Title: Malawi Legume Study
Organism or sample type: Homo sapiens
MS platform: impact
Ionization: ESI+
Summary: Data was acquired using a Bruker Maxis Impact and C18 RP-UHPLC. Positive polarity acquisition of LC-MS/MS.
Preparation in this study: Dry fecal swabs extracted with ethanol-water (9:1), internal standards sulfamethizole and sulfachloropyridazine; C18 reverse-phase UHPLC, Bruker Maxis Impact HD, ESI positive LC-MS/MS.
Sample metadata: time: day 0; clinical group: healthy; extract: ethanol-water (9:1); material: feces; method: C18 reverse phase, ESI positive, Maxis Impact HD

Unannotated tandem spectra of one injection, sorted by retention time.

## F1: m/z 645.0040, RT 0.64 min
Ion m/z,relative abundance [%]
175.143,71.79
288.833,89.74
312.099,87.18
326.074,64.10
367.990,84.62
378.021,100.00
499.014,66.67
567.510,66.67
609.279,84.62
614.165,71.79

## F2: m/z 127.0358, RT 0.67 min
Ion m/z,relative abundance [%]
84.960,56.88
85.967,6.04
99.042,8.24
102.971,16.21
120.974,4.67
127.039,100.00

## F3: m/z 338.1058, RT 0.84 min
Ion m/z,relative abundance [%]
169.024,100.00
233.114,76.49
254.120,97.07
307.868,85.33
309.957,100.00
310.974,79.42
312.910,82.36
313.204,76.49
323.120,76.49
336.161,100.00

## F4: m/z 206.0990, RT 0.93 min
Ion m/z,relative abundance [%]
118.066,12.78
132.082,4.40
146.061,29.32
159.094,7.64
188.069,100.00
189.072,12.15

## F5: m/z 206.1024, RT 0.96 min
Ion m/z,relative abundance [%]
93.021,4.09
118.066,14.37
130.063,4.91
142.068,8.76
144.076,4.79
146.060,43.21
159.093,10.39
170.059,8.06
188.072,100.00
189.076,14.83

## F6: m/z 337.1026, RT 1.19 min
Ion m/z,relative abundance [%]
136.928,4.64
158.095,5.88
268.934,4.99
276.118,5.53
277.127,4.81
280.071,5.17
281.893,5.17
290.940,3.92
307.897,4.10
337.103,100.00

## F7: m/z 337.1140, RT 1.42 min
Ion m/z,relative abundance [%]
160.001,39.71
167.971,34.23
215.056,36.98
219.012,42.46
239.154,52.05
301.037,38.34
315.889,47.91
330.924,39.71
331.209,100.00
335.239,56.14

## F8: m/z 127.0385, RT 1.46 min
Ion m/z,relative abundance [%]
82.063,4.13
84.960,100.00
85.966,9.17
99.078,5.96
102.968,27.98
112.030,6.19
120.981,5.51
127.037,72.46

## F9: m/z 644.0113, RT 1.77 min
Ion m/z,relative abundance [%]
133.055,10.38
166.993,7.31
204.088,7.07
361.961,8.96
455.499,11.55
493.794,8.02
510.129,7.78
635.933,8.25
641.005,11.55
644.014,100.00

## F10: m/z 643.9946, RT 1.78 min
Ion m/z,relative abundance [%]
205.016,75.02
216.959,85.00
291.062,75.02
360.437,100.00
419.661,82.50
465.028,82.50
473.522,79.99
482.540,79.99
602.004,77.48
641.007,94.99

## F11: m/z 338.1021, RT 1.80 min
Ion m/z,relative abundance [%]
192.992,20.97
205.042,26.62
215.076,16.93
218.037,27.42
229.057,17.74
253.771,22.58
285.139,36.30
311.157,17.74
318.977,20.16
338.105,100.00

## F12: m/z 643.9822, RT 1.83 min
Ion m/z,relative abundance [%]
164.995,54.36
232.792,50.00
267.057,69.57
298.973,58.68
309.945,73.93
327.121,100.00
476.800,60.86
487.302,50.00
491.958,60.86
641.497,73.93

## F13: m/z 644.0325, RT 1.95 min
Ion m/z,relative abundance [%]
308.967,62.02
365.103,65.97
423.435,68.00
468.492,76.02
551.790,55.98
579.013,68.00
586.636,62.02
593.140,69.98
593.619,64.00
640.999,100.00

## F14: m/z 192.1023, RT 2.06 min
Ion m/z,relative abundance [%]
101.035,6.59
131.004,6.59
149.082,10.78
152.024,7.78
167.980,14.67
168.017,11.38
168.973,9.28
169.950,7.18
181.198,7.48
192.100,100.00

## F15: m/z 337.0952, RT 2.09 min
Ion m/z,relative abundance [%]
142.095,62.19
195.002,57.75
203.989,55.55
204.011,55.55
254.103,62.19
267.954,77.77
277.038,84.42
285.997,100.00
296.973,79.97
320.716,75.53

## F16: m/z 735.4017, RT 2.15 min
Ion m/z,relative abundance [%]
169.096,7.53
266.152,19.96
274.140,7.72
337.221,7.34
365.222,6.21
371.193,48.02
372.196,15.82
377.874,6.40
637.232,6.59
735.404,100.00

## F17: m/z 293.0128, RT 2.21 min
Ion m/z,relative abundance [%]
92.052,4.25
193.025,3.85
195.877,4.05
201.008,4.25
201.957,4.05
207.061,4.05
256.106,4.45
257.151,4.45
290.013,4.05
293.010,100.00

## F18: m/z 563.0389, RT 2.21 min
Ion m/z,relative abundance [%]
156.012,6.68
271.029,5.50
293.014,100.00
294.019,12.87
295.003,10.61
311.021,4.13
345.000,4.22
363.007,6.98
367.001,4.52

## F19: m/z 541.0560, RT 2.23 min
Ion m/z,relative abundance [%]
91.040,10.47
156.009,36.87
206.018,5.00
209.153,5.31
271.030,100.00
272.031,14.06
406.036,5.47
461.925,5.00
487.388,6.09
520.028,5.78

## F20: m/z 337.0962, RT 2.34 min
Ion m/z,relative abundance [%]
124.072,62.49
165.934,62.49
169.130,85.02
190.050,67.51
246.922,85.02
269.058,65.02
278.913,75.02
302.055,65.02
312.897,72.49
313.205,100.00

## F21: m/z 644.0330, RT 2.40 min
Ion m/z,relative abundance [%]
144.068,66.68
204.086,100.00
430.950,52.95
538.154,66.68
544.178,62.76
550.499,54.93
567.496,60.78
628.865,64.70
641.006,66.68
641.499,54.93

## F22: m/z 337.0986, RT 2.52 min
Ion m/z,relative abundance [%]
150.975,6.17
196.947,6.60
232.923,5.53
255.078,5.11
265.226,5.11
286.005,8.94
307.079,5.11
331.221,15.53
332.215,5.74
337.102,100.00

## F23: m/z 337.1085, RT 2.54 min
Ion m/z,relative abundance [%]
171.034,58.95
185.100,67.89
225.034,64.31
234.048,87.50
273.017,44.67
280.052,58.95
304.763,100.00
307.134,62.53
324.938,48.22
330.692,46.45

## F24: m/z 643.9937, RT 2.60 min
Ion m/z,relative abundance [%]
317.154,72.90
380.018,75.00
391.138,56.23
405.044,66.67
450.111,68.73
472.497,68.73
478.953,77.06
542.804,100.00
554.714,56.23
560.926,62.50

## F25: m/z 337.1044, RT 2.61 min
Ion m/z,relative abundance [%]
112.990,8.14
231.072,6.21
233.993,6.43
265.038,10.06
278.975,6.64
293.971,7.92
304.153,7.07
318.915,8.56
331.218,17.55
337.108,100.00

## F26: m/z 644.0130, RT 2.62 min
Ion m/z,relative abundance [%]
109.034,11.11
186.075,11.46
339.090,11.11
464.770,16.32
496.561,12.15
524.950,10.07
532.285,10.07
626.294,11.46
627.173,12.15
644.007,100.00

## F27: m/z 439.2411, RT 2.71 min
Ion m/z,relative abundance [%]
147.044,83.27
204.101,67.21
222.127,13.50
274.197,13.50
275.179,11.90
292.199,100.00
293.209,15.76
417.080,12.86
421.217,17.69
439.241,61.45

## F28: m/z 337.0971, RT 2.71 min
Ion m/z,relative abundance [%]
82.065,8.03
120.084,8.03
192.102,8.03
261.043,10.49
285.109,9.26
312.913,13.27
313.211,8.03
319.083,8.64
327.886,9.57
337.102,100.00

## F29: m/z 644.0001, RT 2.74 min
Ion m/z,relative abundance [%]
83.018,54.36
385.886,52.65
488.246,61.37
504.901,61.37
512.176,100.00
522.329,64.90
532.240,52.65
540.808,59.66
576.135,75.44
585.925,71.91

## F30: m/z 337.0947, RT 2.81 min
Ion m/z,relative abundance [%]
113.025,87.18
199.078,89.75
225.036,84.60
248.961,100.00
258.880,71.78
259.955,64.11
266.797,76.93
288.023,66.69
302.025,71.78
335.253,64.11

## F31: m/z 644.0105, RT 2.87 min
Ion m/z,relative abundance [%]
248.987,12.08
265.900,10.27
270.863,9.97
375.783,11.78
505.480,12.68
526.434,9.97
563.365,9.67
570.681,11.18
582.936,11.18
644.013,100.00

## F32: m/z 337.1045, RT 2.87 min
Ion m/z,relative abundance [%]
105.033,5.82
120.081,10.96
196.891,6.04
211.029,6.26
258.897,6.26
260.978,6.26
280.972,7.60
281.127,6.93
335.258,8.95
337.107,100.00

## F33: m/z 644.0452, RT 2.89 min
Ion m/z,relative abundance [%]
276.010,70.83
324.048,64.60
367.857,62.50
395.870,60.44
460.847,68.77
488.943,64.60
526.090,83.33
569.904,100.00
604.008,62.50
605.960,60.44

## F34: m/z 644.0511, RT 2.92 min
Ion m/z,relative abundance [%]
152.062,73.33
187.974,84.45
256.079,88.88
328.140,64.41
357.201,82.21
411.387,68.89
461.917,64.41
598.632,73.33
601.984,100.00
641.287,86.64

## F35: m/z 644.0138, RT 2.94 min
Ion m/z,relative abundance [%]
474.989,10.31
490.256,12.37
495.487,8.50
524.794,9.80
532.995,8.50
538.725,10.57
580.976,9.80
639.354,9.02
640.992,13.92
644.009,100.00

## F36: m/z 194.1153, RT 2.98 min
Ion m/z,relative abundance [%]
111.117,6.23
133.063,7.48
134.010,5.29
135.048,16.52
143.975,6.23
182.052,8.72
194.116,100.00

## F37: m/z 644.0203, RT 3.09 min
Ion m/z,relative abundance [%]
452.092,73.67
483.822,78.94
507.083,89.50
536.580,100.00
542.152,78.94
543.135,92.11
552.511,89.50
568.897,89.50
578.160,94.72
636.387,84.22

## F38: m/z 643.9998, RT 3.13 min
Ion m/z,relative abundance [%]
339.216,6.95
380.168,7.36
385.359,7.16
462.259,7.36
518.855,8.39
530.943,8.59
593.366,7.16
601.999,9.20
640.978,11.04
644.009,100.00

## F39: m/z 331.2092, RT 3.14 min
Ion m/z,relative abundance [%]
134.011,8.91
173.013,9.24
201.041,11.55
205.015,11.22
221.030,9.57
262.083,15.52
283.953,10.89
320.080,10.89
329.179,19.14
331.212,100.00

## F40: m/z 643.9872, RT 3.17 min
Ion m/z,relative abundance [%]
259.121,92.87
308.905,83.37
347.191,76.19
359.266,78.56
389.394,76.19
415.468,71.44
580.346,76.19
582.721,78.56
602.048,100.00
641.514,78.56

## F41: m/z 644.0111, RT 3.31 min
Ion m/z,relative abundance [%]
97.068,13.61
148.039,11.57
174.064,12.59
441.193,11.90
519.578,11.57
542.502,11.57
592.917,11.57
632.142,10.88
641.497,12.59
644.009,100.00

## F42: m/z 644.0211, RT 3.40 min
Ion m/z,relative abundance [%]
104.052,10.99
155.000,8.73
359.104,9.01
389.996,9.01
445.120,10.42
446.933,12.40
547.244,10.71
556.298,9.86
588.550,11.27
644.017,100.00

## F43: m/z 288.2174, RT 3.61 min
Ion m/z,relative abundance [%]
85.028,35.91
103.073,8.42
174.963,8.74
192.933,10.68
219.014,9.71
230.146,10.36
237.078,18.44
243.984,10.03
247.058,9.06
288.221,100.00

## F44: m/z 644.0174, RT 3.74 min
Ion m/z,relative abundance [%]
162.919,15.08
293.091,10.72
351.072,9.56
461.436,11.30
481.047,9.86
481.112,9.56
637.743,10.14
641.005,11.88
641.716,13.33
644.013,100.00

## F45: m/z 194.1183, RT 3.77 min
Ion m/z,relative abundance [%]
125.962,6.82
127.034,10.92
135.044,22.52
136.051,5.80
167.972,8.87
170.944,5.46
170.974,6.48
172.979,7.51
194.116,100.00

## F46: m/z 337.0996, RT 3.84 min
Ion m/z,relative abundance [%]
155.116,4.07
242.182,3.94
263.087,4.99
277.105,3.94
297.029,3.54
313.908,3.94
315.161,3.81
330.924,4.33
331.210,18.12
337.104,100.00

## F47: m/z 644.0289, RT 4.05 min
Ion m/z,relative abundance [%]
226.062,100.00
323.217,70.45
343.314,63.66
359.010,97.72
408.054,63.66
485.980,75.00
527.131,70.45
534.392,70.45
564.537,75.00
586.381,72.72

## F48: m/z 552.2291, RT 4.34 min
Ion m/z,relative abundance [%]
142.939,11.38
269.106,11.38
413.241,44.92
414.236,11.68
431.234,16.16
511.205,26.05
512.203,13.77
529.218,100.00
530.224,26.34
531.205,17.07

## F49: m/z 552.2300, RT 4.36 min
Ion m/z,relative abundance [%]
396.233,20.63
413.237,66.36
431.238,20.00
493.200,27.61
494.188,22.22
511.202,47.29
512.214,20.63
529.211,100.00
530.213,26.66
531.205,23.17

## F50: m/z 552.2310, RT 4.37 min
Ion m/z,relative abundance [%]
349.060,11.77
395.225,23.55
413.240,51.17
431.248,23.94
432.250,15.25
493.196,28.76
494.196,16.21
511.202,35.72
529.221,100.00
530.216,33.98

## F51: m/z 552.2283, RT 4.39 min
Ion m/z,relative abundance [%]
395.226,39.87
413.239,41.46
414.236,20.81
431.250,11.99
493.193,29.44
494.194,10.94
511.201,37.74
512.198,13.57
529.217,100.00
530.222,19.23

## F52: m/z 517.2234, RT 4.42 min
Ion m/z,relative abundance [%]
139.111,8.26
142.938,100.00
299.969,8.56
305.197,10.91
357.278,13.57
363.145,10.62
441.045,9.14
452.440,9.44
501.093,10.03
517.221,82.91

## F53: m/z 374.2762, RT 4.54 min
Ion m/z,relative abundance [%]
145.101,5.36
185.132,7.32
213.164,6.19
227.180,4.88
239.179,10.17
245.151,6.23
337.254,6.62
355.264,100.00
356.267,26.73
374.277,9.88

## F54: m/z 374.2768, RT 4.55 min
Ion m/z,relative abundance [%]
145.102,6.54
159.116,6.14
199.146,7.57
213.163,8.27
227.178,5.15
239.180,12.48
337.250,9.91
355.263,100.00
356.267,26.81
374.277,13.81

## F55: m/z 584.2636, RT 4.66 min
Ion m/z,relative abundance [%]
225.102,21.00
286.135,22.66
297.123,100.00
299.143,27.08
300.144,25.97
357.958,17.68
380.112,18.24
389.791,19.89
523.948,17.68
584.255,69.08

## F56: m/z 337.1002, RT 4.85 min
Ion m/z,relative abundance [%]
111.122,62.95
123.093,48.15
172.918,42.60
200.990,74.02
264.845,40.71
287.994,50.00
291.932,100.00
296.927,75.91
313.199,44.45
313.218,50.00

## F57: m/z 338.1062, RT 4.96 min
Ion m/z,relative abundance [%]
128.982,71.03
161.997,73.70
177.159,52.61
206.932,55.27
215.053,60.49
247.128,68.42
257.132,52.61
311.112,84.19
331.219,100.00
334.983,55.27

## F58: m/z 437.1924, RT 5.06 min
Ion m/z,relative abundance [%]
153.068,9.02
155.009,7.16
293.000,8.49
322.245,7.43
349.136,9.55
357.233,9.55
392.984,8.22
412.973,7.43
414.082,12.20
437.197,100.00

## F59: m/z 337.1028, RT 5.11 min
Ion m/z,relative abundance [%]
120.054,9.17
135.127,9.74
230.880,10.03
242.907,6.59
262.925,6.02
280.786,8.31
287.025,8.02
315.118,5.73
331.218,6.88
337.102,100.00

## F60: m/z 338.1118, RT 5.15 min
Ion m/z,relative abundance [%]
117.033,26.91
117.996,26.91
215.089,22.11
219.012,25.00
235.117,23.07
236.972,38.46
258.964,24.02
271.930,26.91
336.127,23.07
338.108,100.00

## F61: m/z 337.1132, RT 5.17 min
Ion m/z,relative abundance [%]
133.094,80.54
138.019,100.00
144.989,77.79
197.045,83.34
241.200,94.45
261.954,80.54
269.173,94.45
297.272,83.34
303.133,83.34
329.066,88.90

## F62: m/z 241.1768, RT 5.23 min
Ion m/z,relative abundance [%]
86.070,8.53
98.987,4.80
119.837,13.06
157.972,6.67
194.961,7.20
210.921,6.13
218.123,9.87
218.948,5.60
230.899,6.93
241.175,100.00

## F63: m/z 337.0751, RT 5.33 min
Ion m/z,relative abundance [%]
94.042,42.09
149.096,45.60
172.967,42.09
183.021,43.84
194.982,45.60
197.035,56.12
219.018,63.13
275.121,63.13
331.214,92.99
335.218,100.00

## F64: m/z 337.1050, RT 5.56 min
Ion m/z,relative abundance [%]
84.078,9.23
131.002,6.41
162.893,9.48
190.962,5.90
192.138,5.90
204.948,6.15
249.182,4.36
306.064,5.90
330.849,6.15
337.104,100.00

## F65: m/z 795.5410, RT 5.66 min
Ion m/z,relative abundance [%]
147.093,8.04
300.997,5.91
307.052,8.04
389.886,6.15
430.955,7.09
479.581,7.80
545.100,7.09
656.719,5.91
751.047,6.15
795.543,100.00

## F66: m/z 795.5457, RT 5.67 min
Ion m/z,relative abundance [%]
136.916,5.87
184.076,7.39
219.965,4.53
355.109,5.37
384.734,5.87
406.156,4.86
518.191,4.53
544.182,5.03
622.033,4.70
795.536,100.00

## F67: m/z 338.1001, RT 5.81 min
Ion m/z,relative abundance [%]
130.948,66.65
178.892,57.16
193.125,66.65
261.065,64.28
265.218,54.74
282.982,54.74
297.149,85.72
301.084,57.16
331.219,100.00
338.102,73.81

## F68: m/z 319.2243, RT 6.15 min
Ion m/z,relative abundance [%]
159.044,7.67
165.124,5.20
192.933,6.43
224.045,6.93
239.242,5.69
256.023,6.93
275.152,12.87
277.098,8.42
311.179,6.93
319.223,100.00

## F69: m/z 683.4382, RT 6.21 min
Ion m/z,relative abundance [%]
133.084,10.36
199.091,8.69
359.210,6.72
445.174,7.56
470.283,8.12
473.832,7.00
577.466,10.64
581.830,8.97
606.070,8.40
683.436,100.00

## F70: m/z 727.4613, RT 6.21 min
Ion m/z,relative abundance [%]
104.106,11.87
245.068,7.57
290.927,7.32
321.213,8.59
603.669,9.85
641.351,11.61
643.376,6.82
645.046,8.59
723.484,9.59
727.464,100.00

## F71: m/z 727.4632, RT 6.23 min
Ion m/z,relative abundance [%]
163.011,4.07
301.168,3.84
319.008,3.26
328.946,3.60
637.652,3.49
641.348,5.81
666.774,3.14
682.064,4.53
701.141,5.23
727.462,100.00

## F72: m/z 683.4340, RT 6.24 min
Ion m/z,relative abundance [%]
150.896,3.42
351.172,3.75
365.026,4.08
386.449,3.75
482.762,3.09
597.320,4.85
615.990,3.20
641.992,3.20
644.188,3.53
683.436,100.00

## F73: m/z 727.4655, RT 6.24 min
Ion m/z,relative abundance [%]
140.071,3.35
396.435,3.87
479.254,3.48
517.924,3.74
540.188,4.25
627.098,4.51
641.349,4.51
705.863,3.99
708.995,3.48
727.462,100.00

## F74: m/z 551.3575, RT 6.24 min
Ion m/z,relative abundance [%]
140.994,5.22
199.095,6.71
336.103,6.34
370.212,6.53
486.436,5.78
497.082,5.22
500.143,4.85
524.782,4.48
539.487,5.97
551.354,100.00

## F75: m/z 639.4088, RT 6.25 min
Ion m/z,relative abundance [%]
171.063,2.09
199.077,1.70
240.144,1.63
336.242,2.02
553.306,4.64
554.326,2.68
580.985,2.22
595.981,1.63
617.026,1.89
639.409,100.00

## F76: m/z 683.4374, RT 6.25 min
Ion m/z,relative abundance [%]
89.057,3.60
170.094,3.60
306.909,3.74
365.212,4.00
394.794,4.00
406.742,4.00
547.108,4.41
597.325,6.81
663.469,6.81
683.436,100.00

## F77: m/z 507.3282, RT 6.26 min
Ion m/z,relative abundance [%]
121.109,6.74
142.026,26.59
161.134,9.58
171.061,5.50
175.145,6.20
369.348,7.45
371.865,7.09
433.533,6.92
452.052,5.85
507.331,100.00

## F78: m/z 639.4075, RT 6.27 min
Ion m/z,relative abundance [%]
133.085,2.62
199.092,3.21
234.198,2.62
347.166,3.11
513.262,3.79
553.297,2.92
554.301,3.01
600.311,3.01
621.597,2.92
639.409,100.00

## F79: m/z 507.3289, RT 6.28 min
Ion m/z,relative abundance [%]
142.000,2.50
142.026,12.72
171.075,3.38
184.112,2.94
207.062,2.21
369.348,12.57
370.358,2.72
421.218,4.26
427.801,2.13
507.331,100.00

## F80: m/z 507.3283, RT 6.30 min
Ion m/z,relative abundance [%]
142.026,12.77
161.132,2.05
214.114,1.34
335.190,1.30
369.345,7.04
371.085,1.34
420.873,1.26
422.233,2.09
505.296,2.22
507.328,100.00

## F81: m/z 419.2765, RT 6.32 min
Ion m/z,relative abundance [%]
81.068,2.78
111.058,3.18
137.029,3.08
148.012,2.68
249.140,3.78
339.214,3.58
350.767,3.28
357.232,10.74
375.238,6.36
419.277,100.00

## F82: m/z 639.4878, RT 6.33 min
Ion m/z,relative abundance [%]
321.210,18.24
339.219,100.00
340.222,16.10
357.231,79.05
358.233,21.25
375.238,29.13
376.251,5.66
639.487,91.50

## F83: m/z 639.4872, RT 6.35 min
Ion m/z,relative abundance [%]
104.107,7.62
148.121,6.67
249.937,8.57
281.148,6.90
339.222,83.59
340.215,18.09
357.231,70.21
358.230,18.33
375.244,33.81
639.490,100.00

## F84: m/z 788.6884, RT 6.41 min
Ion m/z,relative abundance [%]
170.079,4.87
184.045,4.31
184.074,100.00
308.076,4.50
308.249,4.50
343.236,4.68
435.703,5.06
501.821,6.74
568.209,5.24
582.164,4.87

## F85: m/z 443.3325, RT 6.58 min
Ion m/z,relative abundance [%]
125.000,10.27
137.035,8.28
140.065,8.61
149.131,13.57
154.046,8.94
207.178,11.59
237.999,9.27
290.960,7.95
379.973,7.95
443.330,100.00

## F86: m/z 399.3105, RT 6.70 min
Ion m/z,relative abundance [%]
163.074,9.19
210.905,9.52
229.971,8.50
258.246,8.16
263.920,7.82
282.928,8.84
364.131,10.55
379.059,8.50
387.759,8.50
399.307,100.00

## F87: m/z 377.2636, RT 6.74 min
Ion m/z,relative abundance [%]
81.074,4.65
175.149,7.37
182.982,4.46
195.123,14.54
227.133,5.81
283.116,4.65
312.663,5.81
317.095,5.43
331.168,4.65
377.262,100.00

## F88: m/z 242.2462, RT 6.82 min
Ion m/z,relative abundance [%]
113.133,100.00
229.063,93.32

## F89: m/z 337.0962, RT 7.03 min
Ion m/z,relative abundance [%]
184.173,61.37
212.130,65.92
252.717,81.79
274.954,63.63
293.952,52.25
311.188,47.71
312.968,47.71
319.237,56.79
327.248,59.08
335.224,100.00

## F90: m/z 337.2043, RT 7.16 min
Ion m/z,relative abundance [%]
125.000,22.41
126.955,22.41
173.005,37.93
181.049,20.70
189.009,70.68
200.955,21.56
200.997,20.70
225.044,25.87
239.052,34.49
337.202,100.00

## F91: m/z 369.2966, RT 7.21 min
Ion m/z,relative abundance [%]
81.069,8.02
86.059,6.30
119.084,6.88
149.059,6.59
162.057,7.45
253.138,7.17
269.936,6.88
310.322,8.02
349.243,7.17
369.293,100.00

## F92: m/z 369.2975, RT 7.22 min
Ion m/z,relative abundance [%]
83.082,6.57
86.058,5.30
117.060,5.55
121.100,5.81
163.002,4.54
222.160,8.33
225.173,5.30
229.063,7.83
256.017,4.29
369.296,100.00

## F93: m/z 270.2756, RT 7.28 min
Ion m/z,relative abundance [%]
111.044,5.96
123.085,5.96
124.126,7.34
152.077,3.90
154.940,4.36
175.124,4.82
185.056,4.59
225.099,4.82
251.216,4.59
270.277,100.00

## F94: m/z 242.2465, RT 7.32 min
Ion m/z,relative abundance [%]
83.086,11.11
85.063,13.14
85.096,11.11
150.977,13.14
184.893,8.59
242.246,100.00

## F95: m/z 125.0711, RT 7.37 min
Ion m/z,relative abundance [%]
83.062,91.30
84.960,31.88
115.991,43.48
116.974,72.46
125.071,100.00

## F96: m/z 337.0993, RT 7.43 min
Ion m/z,relative abundance [%]
97.102,8.97
157.120,4.35
198.999,4.89
236.121,8.42
254.147,8.97
261.087,10.33
313.205,5.44
331.202,11.96
335.181,7.34
337.101,100.00

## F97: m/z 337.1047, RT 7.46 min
Ion m/z,relative abundance [%]
85.100,5.26
163.040,4.07
266.874,4.07
268.871,5.60
294.732,5.43
303.171,4.24
303.237,10.02
313.201,5.60
331.212,12.23
337.105,100.00

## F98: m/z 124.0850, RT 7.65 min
Ion m/z,relative abundance [%]
101.947,4.46
113.959,4.01
114.015,6.23
124.086,100.00

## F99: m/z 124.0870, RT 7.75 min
Ion m/z,relative abundance [%]
84.042,4.13
124.086,100.00

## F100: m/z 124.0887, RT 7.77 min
Ion m/z,relative abundance [%]
83.062,6.90
84.057,7.38
97.073,7.62
116.973,4.76
124.087,100.00
